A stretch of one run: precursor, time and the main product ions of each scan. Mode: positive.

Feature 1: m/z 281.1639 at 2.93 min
> 151.0276 100
> 150.0259 87
> 149.0217 56
> 281.1671 27
> 207.0908 20
> 206.0886 10
> 205.0868 4
> 122.0329 4
> 123.0322 3
> 121.0269 3
> 93.0303 2

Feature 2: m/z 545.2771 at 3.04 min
> 435.1690 100
> 545.2784 55
> 229.0016 29
> 183.0407 12
> 379.1067 11
> 165.0291 3

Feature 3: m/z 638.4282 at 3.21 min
> 638.4266 100
> 59.0624 13
> 621.3184 5
> 582.2400 1
> 582.2612 1

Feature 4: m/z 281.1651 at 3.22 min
> 151.0277 100
> 150.0251 81
> 149.0219 60
> 281.1621 24
> 207.0912 16
> 206.0861 6
> 205.0872 4
> 123.0328 3
> 121.0270 3
> 122.0287 2

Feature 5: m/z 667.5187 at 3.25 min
> 667.5167 100
> 607.4924 12
> 309.2090 12
> 323.2253 11
> 383.2465 3
> 341.2362 1
> 327.2195 1

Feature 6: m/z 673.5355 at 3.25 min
> 329.2424 100
> 673.5347 65
> 367.2814 20
> 389.2623 5

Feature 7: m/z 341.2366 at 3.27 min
> 323.2257 100
> 301.1444 14
> 152.0590 5
> 167.0876 3

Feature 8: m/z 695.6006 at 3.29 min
> 351.3089 100
> 695.5976 46
> 580.5387 33
> 350.3038 5

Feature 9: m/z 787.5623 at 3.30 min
> 787.5558 100
> 443.2664 45
> 727.5381 11
> 667.5064 7
> 309.2090 7
> 653.5176 5
> 727.5097 4
> 383.2498 4
> 401.2613 3
> 635.4830 3
> 727.4439 3
> 667.5462 2
> 728.5206 2
> 635.5172 1
> 727.4683 1
> 443.3460 1
> 509.2814 1
> 503.2059 1
> 184.0716 1
> 367.2775 1
> 727.5958 1

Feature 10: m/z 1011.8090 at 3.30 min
> 1011.8105 100
> 667.5127 60
> 727.5252 5
> 951.7360 5
> 727.5652 2

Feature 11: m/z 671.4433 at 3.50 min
> 393.2960 100
> 671.4497 23
> 301.1420 11

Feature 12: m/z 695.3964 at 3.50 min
> 580.5359 100
> 59.0625 7
> 637.3273 4
> 583.0901 4
> 579.5431 3

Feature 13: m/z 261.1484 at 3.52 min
> 98.9739 100
> 226.1872 38
> 99.9784 35
> 140.0040 30
> 201.0438 29
> 159.9999 26
> 138.9705 24
> 201.0688 22
> 160.0275 19
> 159.0293 19
> 149.0200 19
> 99.9858 15
> 158.9999 13
> 141.0028 12
> 128.9519 12
> 244.0812 8
> 220.0534 8
> 160.0076 6
> 123.0782 6

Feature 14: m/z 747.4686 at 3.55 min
> 618.3170 100
> 674.3806 50
> 506.1908 46
> 562.2559 32
> 730.4312 13
> 730.4495 8
> 276.0955 7
> 438.2022 7
> 177.0903 6
> 276.1075 6
> 600.3061 5
> 382.1406 5
> 294.1012 4
> 184.0741 4
> 400.1565 4
> 544.2376 4
> 562.2163 3
> 414.2709 3
> 600.2896 3
> 456.2216 2
> 488.2011 2
> 616.1838 2
> 219.1760 2

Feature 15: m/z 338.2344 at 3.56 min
> 59.0627 100
> 60.0831 14
> 60.0643 11
> 321.2389 5
> 149.0223 5
> 279.1552 3
> 256.9623 3
> 321.2086 2
> 280.0911 2
> 303.2024 2

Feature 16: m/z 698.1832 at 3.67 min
> 638.1585 100
> 698.1822 60
> 656.1667 11
> 594.1766 8
> 521.1390 7
> 594.1529 6
> 657.3002 5

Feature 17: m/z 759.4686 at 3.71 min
> 759.4683 100
> 524.2744 32
> 219.1745 27
> 468.2159 7
> 217.1575 7
> 630.3130 7
> 686.3796 6
> 742.4477 3
> 220.0987 2
> 306.1053 2
> 184.0748 2
> 346.1841 2
> 564.3455 2
> 466.2667 2
> 163.1135 2
> 742.4191 1
> 742.5378 1
> 161.0997 1
> 468.2424 1
> 647.2542 1
> 715.2400 1
> 686.4035 1
> 757.0782 1
> 742.4940 1
> 369.2497 1

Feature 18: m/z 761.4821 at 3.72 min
> 761.4888 100
> 219.1740 30
> 632.3268 13
> 744.4547 7
> 688.3872 7
> 520.2084 4
> 576.2626 3
> 502.2571 3
> 520.2634 3
> 503.2599 3
> 688.4108 3
> 575.2609 2
> 220.1799 2
> 519.1949 2
> 470.2204 2
> 526.2939 2
> 520.2967 2
> 148.0037 1
> 179.1087 1
> 576.2867 1
> 631.3204 1
> 614.1846 1
> 184.0741 1
> 203.1512 1
> 268.9786 1
> 687.4249 1
> 632.2908 1
> 631.3454 1

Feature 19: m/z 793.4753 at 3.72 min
> 793.4841 100
> 219.1736 72
> 759.4728 18
> 646.3190 18
> 775.4672 15
> 322.1034 12
> 524.2779 12
> 304.0970 11
> 630.3275 9
> 468.2133 9
> 742.4506 8
> 484.1989 8
> 759.5040 6
> 217.1574 5
> 484.2290 5
> 733.2980 5
> 686.3818 4
> 428.1366 4
> 534.2061 4
> 759.4232 4
> 175.0746 3
> 220.0961 3
> 195.0999 3
> 686.3612 3
> 278.1198 3
> 524.3129 2
> 163.1150 2
> 775.5349 2

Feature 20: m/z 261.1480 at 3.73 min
> 98.9752 100
> 139.9967 52
> 201.0229 39
> 160.0060 35
> 99.9797 28
> 159.0321 26
> 141.0024 24
> 198.1315 19
> 59.0608 14
> 220.0491 7
> 220.1056 7

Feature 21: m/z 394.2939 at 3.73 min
> 394.2969 100
> 150.0243 33
> 151.0279 32
> 149.0222 25
> 281.1664 8
> 195.1208 7
> 152.0284 6
> 168.0379 5
> 169.0350 5
> 377.3419 4
> 113.1328 4
> 377.3271 3
> 116.1466 3
> 264.1451 3
> 152.0434 3
> 213.1149 3
> 170.0395 2
> 282.1583 2
> 169.0466 2
> 133.0884 2
> 282.1767 1
> 151.0747 1
> 57.0711 1
> 127.0867 1
> 377.2665 1
> 352.2896 1
> 263.1631 1

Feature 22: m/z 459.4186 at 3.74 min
> 301.1404 100
> 69.0457 65
> 59.0616 22
> 403.2391 22
> 88.1136 18
> 149.0230 16
> 442.3398 13
> 153.0196 11
> 391.2859 9
> 89.1205 7
> 442.3224 6
> 402.2195 6
> 302.2055 5
> 442.2971 3

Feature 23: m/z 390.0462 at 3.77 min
> 373.3245 100
> 355.2910 58
> 355.3107 30
> 261.1943 21
> 149.0212 15
> 329.9521 14
> 130.0575 13
> 355.2434 11
> 349.0546 10
> 111.0440 9
> 372.3198 7
> 311.2997 7
> 129.0544 4
> 127.0405 4
> 111.0896 4

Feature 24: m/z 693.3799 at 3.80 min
> 693.3793 100
> 414.2678 16
> 415.2715 15
> 413.2645 7
> 301.1417 5
> 302.1428 4
> 59.0620 4
> 303.1456 3
> 633.1689 2
> 691.1616 1

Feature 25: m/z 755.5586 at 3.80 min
> 480.2781 100
> 498.2881 55
> 755.5613 52
> 738.5335 41
> 462.2655 29
> 337.2541 6
> 355.2629 6
> 126.0218 4

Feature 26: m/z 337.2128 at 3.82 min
> 59.0622 100
> 337.2111 61
> 320.3028 14
> 279.0961 3
> 302.2832 2

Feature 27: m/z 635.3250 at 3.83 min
> 635.3276 100
> 579.2611 18
> 523.2070 15
> 361.0979 4
> 618.1698 4
> 219.1784 3
> 279.1170 3
> 467.1490 3
> 618.4139 3
> 618.4314 3
> 617.4385 2
> 361.1140 2
> 500.1343 2
> 618.1910 2
> 556.4088 2
> 305.0483 2
> 579.2410 1
> 223.0519 1
> 335.1852 1
> 618.3752 1
> 529.0914 1
> 219.1934 1
> 184.0686 1
> 500.1706 1

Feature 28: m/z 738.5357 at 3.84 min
> 480.2796 100
> 498.2860 52
> 738.5281 46
> 462.2641 29
> 464.2880 12
> 348.3325 10
> 720.5075 10
> 355.2625 8
> 337.2483 7
> 721.4659 6
> 580.5222 5
> 678.2869 5
> 126.0182 5
> 588.9879 4
> 720.5469 4
> 348.3123 3
> 102.1282 2
> 678.8108 2
> 678.1380 2
> 88.1104 2
> 184.0634 2

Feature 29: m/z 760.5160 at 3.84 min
> 760.5165 100
> 502.2581 13
> 520.2769 10
> 184.0729 4
> 742.5200 3
> 148.0023 3
> 177.0906 2
> 698.8580 1
> 266.9789 1
> 219.1694 1
> 484.2574 1
> 413.2735 1
> 369.2620 1
> 359.3166 1
> 282.0476 1
> 395.2470 1
> 355.0819 1
> 370.3000 1
> 743.4780 1
> 631.3339 1
> 645.5952 1

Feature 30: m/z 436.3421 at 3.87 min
> 436.3427 100
> 391.2801 44
> 149.0228 33
> 377.1265 11
> 167.0332 7
> 279.1599 6
> 419.3276 4
> 261.1481 3
> 261.0485 2
> 113.1291 2
> 395.1088 2
> 88.1122 2
> 261.0370 2
> 101.1131 2
> 217.0616 1
> 395.3075 1
> 419.2513 1
> 419.2844 1
> 419.3715 1
> 59.0612 1
> 217.0506 1
> 100.1125 1

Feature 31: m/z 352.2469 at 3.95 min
> 74.0976 100
> 352.2477 50
> 335.2879 4
> 279.0939 4
> 128.9521 3
> 246.9061 3
> 202.9244 3
> 269.1671 3
> 317.2860 3
> 149.0202 2
> 274.9345 2

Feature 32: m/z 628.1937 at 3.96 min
> 371.1007 100
> 628.1931 90
> 355.0688 85
> 445.1193 26
> 223.0615 21
> 281.0502 17
> 341.0196 15
> 429.0857 15
> 266.9999 14
> 593.1584 10
> 611.1718 7
> 297.0833 7
> 207.0325 5
> 241.0740 4
> 611.3318 3
> 611.3110 3
> 389.1120 3

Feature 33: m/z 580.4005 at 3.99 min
> 563.3708 100
> 184.0723 68
> 302.1438 62
> 301.1401 61
> 119.0850 33
> 429.2985 6
> 443.2778 5
> 562.4242 5
> 425.2684 3
> 293.2074 2

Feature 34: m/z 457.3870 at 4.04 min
> 440.3429 100
> 352.3291 36
> 334.3180 28
> 362.3141 13
> 316.3068 11
> 396.3536 8
> 422.3352 7
> 380.3223 6
> 351.3280 6
> 336.3347 5
> 333.3159 4
> 318.3272 4
> 127.0743 4
> 315.3038 2

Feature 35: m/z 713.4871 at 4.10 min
> 713.4830 100
> 528.2636 21
> 219.1726 15
> 472.2052 9
> 163.1098 7
> 435.3404 6
> 654.1399 4
> 653.1685 4
> 584.3238 3
> 696.5610 3
> 696.4348 2
> 416.1377 2
> 184.0787 1
> 301.1409 1
> 683.2154 1
> 672.1086 1
> 654.4205 1
> 653.1368 1
> 617.1646 1
> 503.8148 1
> 372.3112 1
> 651.2678 1
> 617.1943 1
> 128.9534 1
> 435.2547 1
> 393.3033 1
> 219.2111 1
> 696.4537 1

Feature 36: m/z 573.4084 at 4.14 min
> 573.4058 100
> 161.1316 14
> 59.0626 8
> 119.0843 5
> 263.1250 3
> 175.1142 3
> 411.1994 2
> 556.3004 2
> 295.1490 2
> 571.5582 2
> 182.1579 2
> 439.2446 2
> 133.1035 2
> 295.2039 2
> 415.2747 2
> 397.2089 1
> 159.1149 1
> 555.5214 1
> 529.2500 1
> 529.2913 1
> 453.1988 1
> 133.0704 1
> 414.2672 1
> 133.0593 1
> 133.0975 1
> 183.1473 1
> 261.1093 1
> 511.0077 1

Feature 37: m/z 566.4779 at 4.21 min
> 566.4764 100
> 369.3513 36
> 88.1120 32
> 479.3710 4
> 549.3591 2
> 564.6705 2
> 415.2874 1
> 161.1291 1
> 461.3577 1
> 147.1152 1
> 548.3839 1
> 507.2678 1

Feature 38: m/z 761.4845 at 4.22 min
> 761.4863 100
> 219.1729 43
> 744.4513 18
> 701.3857 12
> 550.5245 9
> 744.5676 4
> 184.0733 4
> 744.5986 4
> 598.2861 3
> 614.1865 3
> 744.5327 2
> 655.1552 2
> 179.1058 2
> 370.2938 2
> 688.3887 2
> 413.2715 1
> 312.2939 1
> 701.1462 1
> 701.2985 1
> 549.5192 1
> 163.1094 1
> 371.2430 1
> 220.1727 1
> 483.3591 1
> 256.2339 1
> 195.1261 1
> 306.1123 1
> 743.5074 1

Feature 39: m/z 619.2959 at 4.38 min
> 619.2957 100
> 589.2744 9
> 589.3053 6
> 563.2393 4
> 305.0914 3
> 361.1531 2
> 117.0091 2
> 575.2732 1
> 301.1375 1
> 559.1704 1
> 407.1057 1
> 560.1636 1
> 557.1447 1
> 417.2149 1
> 417.2333 1
> 229.1022 1
> 341.1547 1
> 584.3829 1
> 88.1118 1
> 533.2257 1

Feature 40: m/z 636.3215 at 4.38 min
> 619.2920 100
> 636.3205 15
> 589.2836 9
> 563.2322 4
> 59.0621 3
> 533.2168 2

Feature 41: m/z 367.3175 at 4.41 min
> 367.3179 100
> 88.1123 96
> 89.1153 35
> 322.3106 6
> 280.0930 3

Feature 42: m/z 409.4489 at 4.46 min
> 409.4510 100
> 149.0232 64
> 392.2870 62
> 150.0264 31
> 167.0335 9
> 280.1624 7
> 168.0371 4
> 279.1605 4
> 71.0871 2
> 113.1322 2
> 57.0723 2
> 262.1524 2
> 391.2849 2

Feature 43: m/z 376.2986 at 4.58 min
> 376.2975 100
> 359.3179 14
> 341.3040 14
> 359.1853 5
> 267.2715 3
> 359.2762 3
> 256.9663 2
> 374.2764 1
> 341.2249 1

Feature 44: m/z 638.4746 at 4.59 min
> 621.3102 100
> 301.1408 53
> 638.4750 10
> 360.3230 4
> 377.0895 3

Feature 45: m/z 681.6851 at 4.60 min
> 344.3496 100
> 681.6829 46
> 621.3102 15
> 343.3537 2

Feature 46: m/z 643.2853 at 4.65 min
> 643.2921 100
> 626.4116 54
> 119.0852 7
> 506.3525 5
> 120.0887 2
> 386.3006 2
> 385.2928 1

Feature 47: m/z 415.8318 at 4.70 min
> 399.3465 100
> 88.1111 30
> 255.1893 29
> 249.0913 29
> 398.3694 27
> 129.0580 26
> 120.0854 22
> 119.0884 20
> 399.1967 18
> 381.3061 18
> 398.2427 9
> 93.0736 4

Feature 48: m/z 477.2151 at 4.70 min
> 417.1591 100
> 335.1767 52
> 361.0957 37
> 279.1147 26
> 271.2045 17
> 223.0517 15
> 305.0334 13
> 215.1421 9
> 477.2179 7
> 213.1630 4
> 243.1737 4
> 159.0799 2
> 193.0407 2

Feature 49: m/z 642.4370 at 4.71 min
> 625.3209 100
> 625.4066 26
> 642.4382 17
> 513.1988 11
> 569.2569 10
> 512.1917 9
> 568.2553 5
> 505.3580 4
> 119.0858 4
> 624.3201 3
> 385.2950 3
> 511.1872 3
> 487.3370 3
> 456.1337 2

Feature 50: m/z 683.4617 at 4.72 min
> 623.3163 100
> 622.3104 19
> 567.2548 13
> 511.1857 12
> 510.1865 9
> 566.2483 5
> 621.3127 5
> 683.4648 3
> 509.1881 3
> 643.2898 3
> 455.1239 2

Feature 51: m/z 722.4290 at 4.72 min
> 621.3088 100
> 722.4214 85
> 102.1283 29
> 509.1817 8
> 565.2423 7

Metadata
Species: Mus musculus
Time: 16 weeks of age
Material: plasma
Strain: C57BL/6
Treatment: high-fat diet
Title: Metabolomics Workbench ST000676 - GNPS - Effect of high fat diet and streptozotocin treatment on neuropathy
